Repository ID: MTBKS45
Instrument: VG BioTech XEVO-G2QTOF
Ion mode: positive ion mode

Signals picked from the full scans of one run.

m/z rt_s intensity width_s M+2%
190.989 756 8.3e2 3 -
102.092 758 9.6e2 4 -
215.127 765 9.7e2 2 -
229.142 765 3.1e3 2 -
273.168 766 1.7e3 3 -
232.015 766 8.4e2 4 -
284.912 767 4.6e3 1 44
243.886 767 2.5e3 0 -
184.986 767 7.5e4 1 41
139.989 767 2.3e4 1 -
140.996 767 2.2e4 1 46
143.959 767 1.6e4 1 43
188.979 767 4.8e3 1 -
88.076 767 1.5e3 2 -
190.980 767 1.3e3 1 -
91.010 767 1.1e3 1 -
147.953 767 9.6e2 1 -
245.883 767 9.4e2 1 -
141.984 767 1.0e4 1 -
365.107 767 3.9e3 1 -
99.970 767 3.2e3 1 -
959.570 767 2.8e3 1 30
125.973 767 1.9e3 1 -
931.540 767 1.8e3 1 -
217.997 767 1.7e3 1 -
98.962 767 1.5e3 1 -
101.965 767 1.1e3 1 -
158.098 767 9.7e2 1 -
116.072 767 3.7e3 1 -
381.080 767 1.4e3 1 -
975.535 767 9.6e2 1 -
613.482 767 1.4e3 1 -
483.242 767 1.1e3 2 -
302.897 767 1.8e3 1 -
343.925 767 8.8e2 1 -
223.989 767 6.2e3 4 8
182.963 767 4.5e3 4 -
497.259 767 2.3e3 1 -
302.899 767 2.0e3 2 -
178.991 767 1.6e3 2 -
